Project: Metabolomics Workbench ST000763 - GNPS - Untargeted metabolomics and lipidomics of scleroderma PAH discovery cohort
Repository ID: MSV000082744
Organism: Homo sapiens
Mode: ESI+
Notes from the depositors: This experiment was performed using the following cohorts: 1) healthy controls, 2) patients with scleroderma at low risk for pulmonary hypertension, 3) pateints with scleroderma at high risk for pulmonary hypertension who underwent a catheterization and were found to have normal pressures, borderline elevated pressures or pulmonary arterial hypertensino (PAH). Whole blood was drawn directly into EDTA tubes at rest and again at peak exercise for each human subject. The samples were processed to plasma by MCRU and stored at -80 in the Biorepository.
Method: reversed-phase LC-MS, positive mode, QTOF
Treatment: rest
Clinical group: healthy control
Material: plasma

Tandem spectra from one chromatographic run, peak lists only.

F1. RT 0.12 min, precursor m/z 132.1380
<mz_values>55.0288 58.0655 62.9283 72.0787 73.0374 86.0935 90.0877 97.0700 100.1085 103.9516 114.0970 114.1237 115.0818 115.1323</mz_values>
<intensity_values>0.03 0.12 0.04 0.04 0.12 1.00 0.04 0.03 0.03 0.05 0.06 0.08 0.43 0.06</intensity_values>

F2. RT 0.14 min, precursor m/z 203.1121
<mz_values>59.0631 82.9960 98.9759 101.0036 101.9463 120.9338 128.9465 128.9561 142.9682 143.0121 143.0494 161.9945 162.0164 203.1117</mz_values>
<intensity_values>0.08 1.00 0.17 0.67 0.32 0.12 0.37 0.12 0.19 0.33 0.91 0.12 0.08 0.15</intensity_values>

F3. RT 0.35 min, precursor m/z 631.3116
<mz_values>155.0627 173.0736 217.0964 299.1256 315.0841 345.1366 389.1632 433.1875 512.1843 513.1907 571.1929 605.2538 613.2012 622.7648</mz_values>
<intensity_values>0.15 0.15 0.30 1.00 0.22 0.11 0.11 0.23 0.18 0.55 0.09 0.08 0.24 0.09</intensity_values>

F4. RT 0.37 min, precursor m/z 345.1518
<mz_values>98.9189 104.9935 112.8957 120.9263 120.9664 180.9697 202.9690 203.0482 204.9691 246.9544 262.9254 262.9812 284.9310 345.1523</mz_values>
<intensity_values>0.35 0.14 0.05 0.10 0.07 0.05 0.04 0.04 0.06 0.06 1.00 0.58 0.10 0.78</intensity_values>

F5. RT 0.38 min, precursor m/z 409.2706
<mz_values>134.0608 152.0698 163.1221 178.0860 192.1017 217.1320 235.1438 244.9567 326.1948 352.2122 366.2303 409.2701</mz_values>
<intensity_values>0.01 0.08 0.01 0.05 0.02 0.01 0.10 0.01 0.06 0.03 0.01 1.00</intensity_values>

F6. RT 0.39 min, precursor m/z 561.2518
<mz_values>150.9754 217.0864 299.0114 314.9823 315.0955 319.0986 396.9796 397.0790 463.0279 463.1150 463.2120 478.9808 479.0099 501.0258</mz_values>
<intensity_values>0.97 0.40 0.98 1.00 0.29 0.50 0.64 0.40 0.32 0.40 0.52 0.85 0.29 0.60</intensity_values>

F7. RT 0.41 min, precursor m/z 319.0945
<mz_values>94.9291 122.9216 136.9396 138.9381 176.8729 218.9436 220.9020 220.9406 234.9139 236.9154 237.0419 274.9085 319.0934</mz_values>
<intensity_values>0.01 0.01 0.12 0.21 0.01 0.06 0.01 0.12 0.01 0.07 0.01 0.02 1.00</intensity_values>

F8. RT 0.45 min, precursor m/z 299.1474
<mz_values>69.0364 107.0885 129.0531 130.9374 135.0808 136.0830 165.0757 187.0026 211.1266 212.1311 239.1056 243.0650 271.1466 282.1407</mz_values>
<intensity_values>0.21 0.36 0.34 0.35 1.00 0.18 0.40 0.40 0.41 0.22 0.31 0.18 0.30 0.35</intensity_values>

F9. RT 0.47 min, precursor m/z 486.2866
<mz_values>55.0569 83.0875 100.1135 105.0706 121.0656 267.1227 387.1799 484.7325 486.2837</mz_values>
<intensity_values>0.02 0.07 0.58 0.05 0.02 0.03 0.17 0.01 1.00</intensity_values>

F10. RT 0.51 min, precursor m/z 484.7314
<mz_values>97.0801 100.1147 133.0861 283.1721 449.3328 449.3747 467.3303 467.3501</mz_values>
<intensity_values>0.28 0.13 0.22 1.00 0.54 0.95 0.42 0.28</intensity_values>

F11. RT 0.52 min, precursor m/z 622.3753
<mz_values>105.0684 203.1463 219.1743 236.1420 267.1244 387.1793 409.1611 437.1989 448.2999 605.2772 622.3750</mz_values>
<intensity_values>0.01 0.03 0.63 0.02 0.02 0.10 0.02 0.03 0.02 0.04 1.00</intensity_values>

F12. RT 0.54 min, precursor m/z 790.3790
<mz_values>105.0709 121.0665 267.1235 281.1027 387.1808 404.2073 790.3792</mz_values>
<intensity_values>0.06 0.03 0.05 0.03 1.00 0.54 0.25</intensity_values>

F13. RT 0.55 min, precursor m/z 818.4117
<mz_values>119.0867 135.0814 267.1239 281.1387 387.1814 404.2073 415.2126 432.2391 818.4113</mz_values>
<intensity_values>0.11 0.03 0.02 0.06 0.28 0.16 1.00 0.48 0.25</intensity_values>

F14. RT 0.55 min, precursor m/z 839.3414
<mz_values>425.1368 453.1679 839.3396</mz_values>
<intensity_values>0.28 1.00 0.14</intensity_values>

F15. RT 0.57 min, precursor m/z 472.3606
<mz_values>133.0918 157.0853 251.1989 263.2333 277.2061 293.2558 337.2291 337.2420 373.3055 401.3151 415.1985 419.3089 437.3274 455.3375</mz_values>
<intensity_values>0.08 0.09 0.16 0.21 0.14 0.20 0.16 0.16 0.10 0.14 0.10 0.38 0.84 1.00</intensity_values>

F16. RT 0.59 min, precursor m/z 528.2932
<mz_values>100.1145 114.0934 119.0869 135.0801 274.0395 281.1402 327.1983 394.0801 415.2123 453.1764 468.1308 493.3186 511.3784 528.2937</mz_values>
<intensity_values>0.03 0.11 0.32 0.05 0.02 0.06 0.07 0.08 0.68 0.03 0.15 0.03 0.03 1.00</intensity_values>

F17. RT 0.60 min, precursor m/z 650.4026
<mz_values>119.0883 203.1492 219.1763 235.1707 236.1375 236.1768 281.1375 387.1868 415.2123 432.2355 437.1996 453.1741 454.1674 650.4050</mz_values>
<intensity_values>0.08 0.06 0.51 0.02 0.06 0.04 0.02 0.02 0.34 0.08 0.13 0.04 0.03 1.00</intensity_values>

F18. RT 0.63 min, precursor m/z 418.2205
<mz_values>91.0571 118.0793 119.0868 120.0900 121.0938 122.0973 133.0645 135.0797 136.0854 137.0869 282.1426 283.1451 401.1992 418.2213</mz_values>
<intensity_values>0.02 0.01 0.42 0.41 0.12 0.02 0.02 0.04 0.04 0.02 0.01 0.03 0.04 1.00</intensity_values>

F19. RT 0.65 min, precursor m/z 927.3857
<mz_values>453.1581 513.1783 867.3595 927.3787</mz_values>
<intensity_values>0.07 1.00 0.19 0.48</intensity_values>

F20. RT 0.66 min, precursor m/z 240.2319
<mz_values>57.0732 71.0861 85.0414 123.1214 127.0882 149.0232 163.0795 165.9735 180.1485 180.9782 195.1221 198.0886 223.1132 240.2326</mz_values>
<intensity_values>0.02 0.01 0.13 0.02 0.19 0.02 0.02 0.03 0.03 0.02 0.03 0.02 0.06 1.00</intensity_values>

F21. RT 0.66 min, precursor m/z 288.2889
<mz_values>69.0736 81.0733 95.0874 97.1029 109.1032 123.1167 135.1183 214.2541 217.1962 225.2191 235.2059 253.2171 271.2244 288.2918</mz_values>
<intensity_values>0.03 0.04 0.06 0.04 0.03 0.03 0.03 0.03 0.09 0.03 0.10 0.61 0.18 1.00</intensity_values>

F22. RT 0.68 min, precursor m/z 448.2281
<mz_values>98.9858 133.0649 151.0748 208.9555 210.9516 279.1207 279.1348 297.1337 318.9212 320.9206 430.8894 431.2062 431.3180 448.2305</mz_values>
<intensity_values>0.15 0.78 0.06 0.15 0.09 0.15 0.05 0.91 0.11 0.21 1.00 0.75 0.06 0.17</intensity_values>

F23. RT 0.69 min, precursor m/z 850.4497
<mz_values>119.0868 415.2114 416.2125 417.2193 418.2211 419.2217 432.2396 433.2407 434.2428 435.2457 436.2458 437.1945 438.1940 850.4537</mz_values>
<intensity_values>0.18 0.30 0.84 1.00 0.74 0.31 0.20 0.35 0.51 0.30 0.24 0.44 0.21 0.78</intensity_values>

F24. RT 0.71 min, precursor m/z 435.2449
<mz_values>119.0859 120.0886 121.0929 135.0796 136.0838 137.0851 229.0015 282.1430 283.1428 284.1481 355.2807 417.2194 418.2213 435.2464</mz_values>
<intensity_values>0.25 0.21 0.06 0.09 0.10 0.04 0.03 0.03 0.04 0.04 0.05 0.06 1.00 0.20</intensity_values>

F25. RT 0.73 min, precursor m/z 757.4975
<mz_values>240.2320 342.2554 343.0716 343.2171 343.2967 437.1931 453.1668 619.4424 660.5051</mz_values>
<intensity_values>0.71 0.03 0.03 0.03 1.00 0.08 0.03 0.07 0.02</intensity_values>

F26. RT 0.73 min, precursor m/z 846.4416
<mz_values>119.0862 135.0810 281.1393 397.2002 415.2112 432.2382 846.4417</mz_values>
<intensity_values>0.11 0.04 0.08 0.02 1.00 0.28 0.13</intensity_values>

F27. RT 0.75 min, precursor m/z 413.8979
<mz_values>98.9860 119.0862 133.0644 134.0686 135.0846 151.0710 263.1234 279.1249 280.1226 320.9129 396.1801 396.9322 397.1843 397.2018</mz_values>
<intensity_values>0.23 1.00 0.54 0.17 0.14 0.15 0.62 0.17 0.31 0.44 0.15 0.56 0.32 0.93</intensity_values>

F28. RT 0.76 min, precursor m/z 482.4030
<mz_values>283.1742 288.1505 385.2945 387.3259 401.3445 402.2722 411.3258 419.3513 421.2198 422.2253 429.3366 447.3479 465.1801 465.3597</mz_values>
<intensity_values>0.14 0.06 0.18 0.10 0.20 0.12 0.38 0.09 0.08 0.59 0.70 0.92 0.15 1.00</intensity_values>

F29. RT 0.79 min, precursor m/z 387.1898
<mz_values>57.0716 83.0501 105.0720 173.1280 175.0152 231.0807 257.0636 258.0643 275.0676 313.1204 314.1239 331.1294 352.1723 370.1855</mz_values>
<intensity_values>0.04 0.05 0.06 0.07 0.47 0.10 0.06 0.07 0.22 0.24 0.61 1.00 0.03 0.86</intensity_values>

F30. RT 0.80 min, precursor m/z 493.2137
<mz_values>175.0118 210.9535 322.9066 331.1301 339.0375 355.2809 377.0904 387.1894 395.1026 432.8821 433.1588 448.2085 451.1629 493.2153</mz_values>
<intensity_values>0.08 0.07 0.08 0.34 0.07 0.10 0.23 0.14 0.37 0.38 0.25 0.19 0.93 1.00</intensity_values>

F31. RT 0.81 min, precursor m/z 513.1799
<mz_values>110.9764 185.0102 215.0390 217.0541 229.0532 233.0487 245.0361 259.0657 275.0583 289.0721 319.0859 379.1089 453.1592 513.1794</mz_values>
<intensity_values>0.01 0.02 0.03 0.03 0.03 0.03 0.02 0.01 0.02 0.03 0.08 0.10 0.49 1.00</intensity_values>

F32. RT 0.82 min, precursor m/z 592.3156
<mz_values>88.1128 100.1134 133.0867 177.1192 331.1327 377.0827 387.1957 395.1039 433.1568 451.1631 493.2101 495.3899 512.4160 592.3126</mz_values>
<intensity_values>0.01 0.05 0.01 0.01 0.02 0.01 0.02 0.04 0.03 0.19 0.13 0.06 0.18 1.00</intensity_values>

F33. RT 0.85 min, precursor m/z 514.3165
<mz_values>55.0574 83.0872 100.1133 119.0863 135.0807 281.1392 295.1193 397.2025 415.2122 512.6811 514.3154</mz_values>
<intensity_values>0.02 0.07 0.73 0.30 0.08 0.07 0.02 0.02 0.59 0.01 1.00</intensity_values>

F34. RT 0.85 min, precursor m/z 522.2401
<mz_values>260.9921 337.0240 385.1623 393.0869 437.1976 449.1478 466.1788 505.2120 522.2413</mz_values>
<intensity_values>0.06 0.11 0.03 0.34 0.06 1.00 0.03 0.08 0.17</intensity_values>

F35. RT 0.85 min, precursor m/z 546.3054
<mz_values>119.0869 132.1362 353.1847 353.2006 415.2106 421.3597 447.1780 447.2069 466.4143 486.1506 490.1281 493.1245 493.3815 501.2718</mz_values>
<intensity_values>0.18 0.18 0.11 0.07 0.15 0.08 0.12 1.00 0.40 0.09 0.09 0.07 0.09 0.07</intensity_values>

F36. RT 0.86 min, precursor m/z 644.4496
<mz_values>230.2483 415.2586 564.4858 609.4680</mz_values>
<intensity_values>1.00 0.03 0.14 0.02</intensity_values>

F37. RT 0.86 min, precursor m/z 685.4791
<mz_values>240.2327 254.2477 271.2747 506.4366 547.3605 685.4838</mz_values>
<intensity_values>0.16 0.03 1.00 0.03 0.03 0.14</intensity_values>

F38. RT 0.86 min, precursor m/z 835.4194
<mz_values>287.1488 420.1906 421.2183 437.1937 775.3967 835.4148</mz_values>
<intensity_values>0.02 0.02 1.00 0.32 0.03 0.62</intensity_values>

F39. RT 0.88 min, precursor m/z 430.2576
<mz_values>89.0605 100.1130 119.0868 133.0655 151.0964 251.1280 263.1273 279.1233 333.3004 350.3257 385.1977 395.1868 413.1965 413.2639</mz_values>
<intensity_values>0.05 0.04 0.03 0.80 0.28 0.50 0.13 0.31 1.00 0.57 0.09 0.09 0.46 0.04</intensity_values>

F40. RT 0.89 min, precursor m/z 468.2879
<mz_values>83.0881 100.1137 175.0209 184.0729 331.1311 395.1042 408.1713 408.1851 427.1390 433.3350 451.1607 451.2014 451.3620 468.2915</mz_values>
<intensity_values>0.03 0.25 0.02 0.14 0.04 0.06 0.02 0.02 0.03 0.05 0.16 0.03 0.03 1.00</intensity_values>

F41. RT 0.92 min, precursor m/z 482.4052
<mz_values>100.1130 133.0856 279.2292 283.1746 385.2940 401.3419 402.2721 411.3235 419.3576 422.2289 429.3356 447.3468 465.3656 482.4025</mz_values>
<intensity_values>0.24 0.07 0.13 0.09 0.15 0.15 0.06 0.20 0.08 0.05 0.49 0.68 0.98 1.00</intensity_values>

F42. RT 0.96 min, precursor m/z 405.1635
<mz_values>105.0678 133.0639 159.1112 175.0157 187.1095 194.9292 293.0276 300.9518 345.1854 345.2405 349.0944 359.1685 388.1803 405.1605</mz_values>
<intensity_values>0.06 0.18 0.07 0.19 0.06 0.10 0.26 0.07 0.10 0.10 0.70 0.08 0.13 1.00</intensity_values>

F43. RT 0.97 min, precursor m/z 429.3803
<mz_values>59.0630 119.0853 133.1001 135.0806 149.0938 263.1411 268.2634 371.3280</mz_values>
<intensity_values>0.04 0.10 0.10 0.06 0.03 0.04 1.00 0.54</intensity_values>

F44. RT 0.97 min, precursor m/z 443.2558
<mz_values>59.0629 100.1150 119.0863 120.0885 133.0679 147.1106 263.1266 264.1324 339.0055 383.2601 390.3161 397.2119 398.2007 443.2584</mz_values>
<intensity_values>0.22 0.02 0.09 0.01 0.01 0.01 0.06 0.05 0.05 0.01 0.01 0.04 0.11 1.00</intensity_values>

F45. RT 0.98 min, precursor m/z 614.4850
<mz_values>59.0653 100.1091 254.2573 271.2677 272.2528 435.3790 517.3710 534.3385 534.4492 534.4825 579.4241 597.4542 597.4739 614.4780</mz_values>
<intensity_values>0.04 0.03 0.02 0.03 0.05 0.17 0.16 0.08 0.03 0.06 0.03 0.11 0.07 1.00</intensity_values>

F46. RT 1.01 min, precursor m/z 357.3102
<mz_values>59.0630 88.1126 89.1148 100.1187 170.0821 190.9450 227.0471 228.0497 239.1326 268.1826 283.1044 284.1078 340.1745 357.3105</mz_values>
<intensity_values>0.86 0.10 0.05 0.07 0.04 0.05 0.07 0.14 0.11 0.12 0.12 0.12 0.33 1.00</intensity_values>

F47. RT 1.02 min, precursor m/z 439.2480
<mz_values>100.1152 119.0865 133.0641 173.1274 214.9634 230.8989 240.1551 256.9606 261.1088 305.1773 403.3306 422.2671 422.3526 439.2441</mz_values>
<intensity_values>0.07 1.00 0.22 0.08 0.06 0.07 0.09 0.07 0.52 0.08 0.21 0.06 0.09 0.81</intensity_values>

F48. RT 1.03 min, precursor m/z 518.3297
<mz_values>104.1083 119.0864 124.9980 184.0732 239.1478 297.1406 415.2027 415.2187 421.3529 438.3778 500.3082 501.2158 501.2825 518.3231</mz_values>
<intensity_values>0.03 0.03 0.01 0.20 0.03 0.01 0.01 0.03 0.17 0.18 0.05 0.05 0.01 1.00</intensity_values>

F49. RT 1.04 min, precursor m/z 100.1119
<mz_values>53.0419 55.0573 83.0874 100.1145</mz_values>
<intensity_values>0.04 1.00 0.73 0.59</intensity_values>

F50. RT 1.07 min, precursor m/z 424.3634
<mz_values>89.0640 100.1117 136.9311 192.9966 196.9539 239.1497 253.0132 309.0766 325.2831 365.1390 371.3064 389.3141 407.1648 407.3314</mz_values>
<intensity_values>0.34 0.42 0.40 0.19 0.52 1.00 0.20 0.47 0.75 0.50 0.47 0.41 0.28 0.86</intensity_values>

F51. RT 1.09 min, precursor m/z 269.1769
<mz_values>80.9748 82.9785 98.9851 99.9871 100.9888 155.0462 156.0502 157.0498 209.1276 212.1129 213.1141 227.1055 252.1763 269.1796</mz_values>
<intensity_values>0.08 0.06 0.96 0.03 1.00 0.09 0.09 0.23 0.04 0.12 0.34 0.03 0.04 0.59</intensity_values>

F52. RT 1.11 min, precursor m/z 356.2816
<mz_values>88.0792 88.1137 89.0829 89.1161 98.9845 129.0677 189.1264 227.0466 269.1703 276.2916 283.1111 339.1738 339.2049 339.2481</mz_values>
<intensity_values>0.13 0.75 0.06 0.31 0.07 0.14 0.09 0.46 0.06 0.12 0.85 1.00 0.06 0.08</intensity_values>

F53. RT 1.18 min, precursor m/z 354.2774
<mz_values>88.0769 88.1134 98.9847 155.0453 211.1111 267.1733 354.2768</mz_values>
<intensity_values>0.13 1.00 0.07 0.03 0.05 0.11 0.54</intensity_values>

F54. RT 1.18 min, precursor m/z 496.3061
<mz_values>83.0870 100.1131 119.0854 263.1282 397.2003 496.3049</mz_values>
<intensity_values>0.05 0.67 0.03 0.09 0.28 1.00</intensity_values>

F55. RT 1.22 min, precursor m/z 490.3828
<mz_values>100.1134 133.0638 283.1591 293.1761 377.1654 391.3385 393.3411 408.3670 430.1709 455.2567 473.2515 473.2761 473.3528 490.3858</mz_values>
<intensity_values>0.64 0.22 0.16 0.30 0.20 0.67 0.25 0.14 0.51 0.40 0.20 0.25 0.20 1.00</intensity_values>

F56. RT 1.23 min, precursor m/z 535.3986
<mz_values>219.1356 247.1620 339.2519 363.1743 435.3136 482.3510 482.3743 499.3742 500.3835 517.3934 518.1915 518.2541 518.4125 535.3996</mz_values>
<intensity_values>0.04 0.05 0.27 0.04 0.03 0.02 0.04 0.05 0.09 0.08 0.03 0.03 0.08 1.00</intensity_values>

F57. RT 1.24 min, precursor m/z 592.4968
<mz_values>100.1125 104.1084 133.0645 413.1919 413.3253 493.2866 532.2732 532.3318 533.2592 534.3478 562.2996 575.2372 575.2849 592.4920</mz_values>
<intensity_values>0.34 0.08 0.07 0.18 0.81 0.14 0.17 0.10 0.29 0.15 0.12 0.18 0.09 1.00</intensity_values>

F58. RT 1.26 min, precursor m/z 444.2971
<mz_values>89.0613 119.0844 133.0862 151.0938 313.1214 315.1770 347.3153 364.3432 399.2050 399.2535 427.2192 427.2885 427.3087 444.3002</mz_values>
<intensity_values>0.12 0.11 0.06 0.25 0.04 0.14 1.00 0.36 0.06 0.09 0.35 0.05 0.09 0.33</intensity_values>

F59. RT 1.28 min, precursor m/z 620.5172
<mz_values>89.0608 100.1133 184.0712 502.2672 503.3247 520.3384 521.2076 521.3445 523.4161 540.4471 558.2816 558.3042 603.4335 620.5179</mz_values>
<intensity_values>0.06 0.07 0.12 0.06 0.09 0.32 0.08 1.00 0.30 0.73 0.35 0.15 0.06 0.33</intensity_values>

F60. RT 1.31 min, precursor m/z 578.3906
<mz_values>104.1076 184.0727 502.3288 520.3401 578.3925</mz_values>
<intensity_values>0.02 0.11 0.06 1.00 0.14</intensity_values>

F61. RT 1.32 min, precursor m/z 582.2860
<mz_values>100.1132 104.1077 119.0885 343.1949 415.2193 457.3529 461.2049 502.3798 508.2522 523.2233 526.2678 538.2727 547.4194 582.2944</mz_values>
<intensity_values>0.01 0.04 0.01 0.03 0.02 0.02 0.01 0.01 0.01 0.14 0.02 0.01 0.01 1.00</intensity_values>

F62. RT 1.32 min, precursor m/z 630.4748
<mz_values>100.1134 133.0868 177.1109 184.0732 279.2277 279.2410 281.2507 459.2803 570.2484 570.3204 572.3364 613.4581 613.4946 630.4781</mz_values>
<intensity_values>0.04 0.03 0.03 0.13 0.03 0.02 0.02 0.04 0.02 0.02 0.57 0.10 0.02 1.00</intensity_values>

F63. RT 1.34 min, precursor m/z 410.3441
<mz_values>89.0615 100.1128 133.0872 177.1120 239.1506 277.2187 291.2345 315.2673 333.2811 347.2968 357.2784 375.2915 393.3244 410.3493</mz_values>
<intensity_values>0.08 0.14 0.18 0.10 0.85 0.16 0.09 0.11 0.20 0.19 0.41 0.33 1.00 0.96</intensity_values>

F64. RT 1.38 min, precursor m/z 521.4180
<mz_values>86.0971 104.1078 105.1108 124.9996 184.0735 185.0764 258.1113 338.2775 444.2592 503.3338 519.6850</mz_values>
<intensity_values>0.04 0.22 0.06 0.05 1.00 0.27 0.02 0.04 0.03 0.55 0.04</intensity_values>

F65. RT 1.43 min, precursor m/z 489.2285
<mz_values>59.0638 105.0683 105.0742 209.1196 249.1241 341.1472 391.3232 392.3395 392.3582 445.1921 472.3116 489.2242</mz_values>
<intensity_values>0.25 0.03 0.02 0.01 0.03 0.05 0.02 0.17 0.11 0.02 0.02 1.00</intensity_values>

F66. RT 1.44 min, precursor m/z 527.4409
<mz_values>59.0631 100.1130 101.1162 104.1087 219.1743 313.2799 426.1459 428.3472 447.4174 468.2763 509.2717 509.3083 510.3982 527.4404</mz_values>
<intensity_values>0.25 0.02 0.01 0.01 0.06 0.01 0.02 0.01 0.03 0.04 0.01 0.02 0.05 1.00</intensity_values>

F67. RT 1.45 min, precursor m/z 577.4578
<mz_values>59.0630 299.3076 349.1693 478.2109 478.2909 480.3973 480.4270 496.4045 497.4216 517.2426 517.3527 519.3275 559.3635 577.4548</mz_values>
<intensity_values>0.14 0.09 0.07 0.14 0.26 0.45 0.23 0.07 1.00 0.08 0.94 0.06 0.24 0.70</intensity_values>

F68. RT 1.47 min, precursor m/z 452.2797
<mz_values>83.0874 100.1127 157.0995 239.1499 279.2298 392.1323 399.3313 417.3415 435.1704 435.3656 452.2790</mz_values>
<intensity_values>0.05 1.00 0.06 0.05 0.04 0.03 0.02 0.06 0.02 0.08 0.71</intensity_values>

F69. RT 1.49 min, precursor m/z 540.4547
<mz_values>100.1131 327.2008 380.2807 392.3657 437.2054 441.2353 458.4090 487.3777 487.4079 504.4073 505.4219 522.4249 523.4175 523.4461</mz_values>
<intensity_values>0.55 0.14 0.12 0.14 0.79 0.26 0.13 0.14 0.15 0.54 0.37 1.00 0.30 0.12</intensity_values>

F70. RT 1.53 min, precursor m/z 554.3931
<mz_values>104.1077 184.0735 478.3288 496.3399 554.3934</mz_values>
<intensity_values>0.02 0.16 0.08 1.00 0.12</intensity_values>

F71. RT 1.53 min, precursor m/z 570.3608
<mz_values>83.0878 100.1145 104.1090 119.0872 184.0729 415.1945 415.2177 436.2757 471.2720 497.3495 511.2755 552.3475 553.4225 570.3535</mz_values>
<intensity_values>0.01 0.02 0.02 0.02 0.10 0.01 0.03 0.01 0.04 0.01 0.02 0.07 0.06 1.00</intensity_values>

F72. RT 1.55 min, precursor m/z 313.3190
<mz_values>91.0559 149.0237 205.0861 243.1372 268.2629 313.3221</mz_values>
<intensity_values>0.10 0.16 0.03 0.03 0.92 1.00</intensity_values>

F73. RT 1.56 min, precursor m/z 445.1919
<mz_values>215.1455 223.0532 279.1145 280.9792 333.0581 335.1762 341.0140 389.1241 445.1977</mz_values>
<intensity_values>0.02 0.13 0.09 0.05 0.14 0.08 0.02 0.27 1.00</intensity_values>

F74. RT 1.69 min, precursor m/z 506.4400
<mz_values>83.0879 100.1131 104.1092 223.0498 239.1480 377.0801 407.3367 433.1493 446.1981 461.1881 471.3508 489.2273 489.2966 506.4415</mz_values>
<intensity_values>0.02 0.19 0.01 0.01 0.03 0.01 0.02 0.01 0.01 0.07 0.02 0.02 0.01 1.00</intensity_values>

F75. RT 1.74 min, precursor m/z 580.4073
<mz_values>104.1080 184.0740 504.3465 522.3561 580.4067</mz_values>
<intensity_values>0.02 0.10 0.06 1.00 0.15</intensity_values>

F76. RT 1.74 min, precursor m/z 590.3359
<mz_values>100.1132 165.0311 183.0412 229.0024 379.1070 435.1695 491.2341 493.4107 510.4405 590.3369</mz_values>
<intensity_values>0.05 0.04 0.09 0.24 0.09 1.00 0.45 0.04 0.07 0.79</intensity_values>

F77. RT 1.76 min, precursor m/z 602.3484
<mz_values>100.1141 119.0875 249.1122 377.2084 421.2014 423.2186 485.2654 503.2473 505.4658 544.3359 557.2885 560.2100 585.4341 602.3506</mz_values>
<intensity_values>0.05 0.06 0.02 0.02 0.03 0.02 0.09 0.07 0.03 0.23 0.09 0.02 0.02 1.00</intensity_values>

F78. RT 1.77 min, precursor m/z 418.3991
<mz_values>83.0865 100.1135 159.0770 256.9645 319.1626 319.1773 319.1990 335.1416 345.2039 358.1719 400.3209 401.2673</mz_values>
<intensity_values>0.09 1.00 0.05 0.03 0.02 0.06 0.04 0.02 0.04 0.11 0.03 0.04</intensity_values>

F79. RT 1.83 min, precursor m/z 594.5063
<mz_values>100.1139 184.0730 370.1920 477.3945 497.0938 534.3489 535.2742 549.2736 558.4547 559.4705 576.4636 577.4312 577.4838 594.5049</mz_values>
<intensity_values>0.26 0.11 0.04 0.05 0.04 0.03 0.23 0.03 0.07 0.16 0.15 0.07 0.04 1.00</intensity_values>

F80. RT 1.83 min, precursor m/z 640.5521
<mz_values>83.0875 100.1137 127.1150 281.2477 299.2593 317.2707 356.2266 541.4427 559.4731 560.4374 577.4838 580.3894 580.4079 640.5480</mz_values>
<intensity_values>0.01 0.19 0.01 0.02 0.01 0.01 0.01 0.01 0.01 0.01 0.03 0.03 0.01 1.00</intensity_values>

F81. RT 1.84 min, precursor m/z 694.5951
<mz_values>83.0864 100.1133 184.0749 515.3918 554.2889 559.4698 577.4836 579.5355 595.5137 621.4094 636.3875 636.4052 636.4328 694.5936</mz_values>
<intensity_values>0.01 0.11 0.01 0.14 0.01 0.04 0.14 0.26 0.04 0.02 0.02 0.03 0.01 1.00</intensity_values>

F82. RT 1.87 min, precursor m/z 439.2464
<mz_values>135.0799 263.1267 319.1945 320.1951 379.2159 439.2477</mz_values>
<intensity_values>0.02 0.02 1.00 0.03 0.19 0.24</intensity_values>

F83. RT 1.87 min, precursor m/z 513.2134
<mz_values>186.0755 457.1496 495.3598 513.2126</mz_values>
<intensity_values>0.02 1.00 0.03 0.35</intensity_values>

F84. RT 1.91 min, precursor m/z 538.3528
<mz_values>100.1132 259.0139 263.1195 436.1732 437.1711 439.2448 465.1796 467.3919 478.1858 480.3441 485.4050 503.4057 521.4167 538.3521</mz_values>
<intensity_values>0.42 0.44 0.07 0.11 0.08 0.34 0.33 0.10 0.31 1.00 0.08 0.30 0.30 0.95</intensity_values>

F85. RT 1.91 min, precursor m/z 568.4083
<mz_values>104.1076 184.0737 492.3415 510.3544 568.4060</mz_values>
<intensity_values>0.03 0.12 0.06 1.00 0.13</intensity_values>

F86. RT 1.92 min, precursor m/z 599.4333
<mz_values>59.0625 100.1161 163.1124 179.1088 219.1745 319.1934 364.1936 470.2285 510.3606 512.3633 526.2980 539.3242 581.2466 582.3521</mz_values>
<intensity_values>0.10 0.02 0.04 0.06 0.13 1.00 0.06 0.09 0.03 0.03 0.11 0.04 0.03 0.03</intensity_values>

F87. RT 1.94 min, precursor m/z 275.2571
<mz_values>89.0623 98.9749 107.0716 107.0763 113.9510 142.0792 154.9749 184.0722 192.9558 196.9507 215.0018 215.0287 216.0534 256.9613</mz_values>
<intensity_values>0.11 0.11 0.13 0.09 0.70 0.10 1.00 0.12 0.16 0.12 0.08 0.08 0.13 0.14</intensity_values>

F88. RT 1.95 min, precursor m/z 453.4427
<mz_values>100.1131 101.1155 312.1507 319.2980 336.3212 353.3270 353.3351 354.3155 354.3347 390.3552 393.2271 409.2100 418.3188 435.3383</mz_values>
<intensity_values>1.00 0.06 0.07 0.07 0.41 0.12 0.05 0.08 0.13 0.19 0.11 0.07 0.08 0.09</intensity_values>

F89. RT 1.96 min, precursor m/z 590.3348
<mz_values>59.0626 88.1144 100.1137 102.1261 165.0301 183.0409 229.0021 379.1045 435.1692 473.2575 491.2305 531.2780 532.3339 590.3332</mz_values>
<intensity_values>0.02 0.02 0.05 0.02 0.02 0.05 0.16 0.04 0.75 0.02 0.15 0.02 0.04 1.00</intensity_values>

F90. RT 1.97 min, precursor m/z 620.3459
<mz_values>88.0761 88.1131 100.1137 132.1382 184.0692 213.0513 259.0142 409.1035 409.1248 441.3578 465.1796 521.2418 533.2690 620.3503</mz_values>
<intensity_values>0.02 0.04 0.06 0.03 0.02 0.09 0.17 0.02 0.02 0.05 0.86 0.12 0.04 1.00</intensity_values>

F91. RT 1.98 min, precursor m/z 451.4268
<mz_values>100.1134 148.1161 224.0532 352.3180 378.1012 415.3611 433.3250 433.3663 434.1568 451.4315</mz_values>
<intensity_values>0.05 0.02 0.04 0.16 0.03 0.02 0.05 0.03 1.00 0.15</intensity_values>
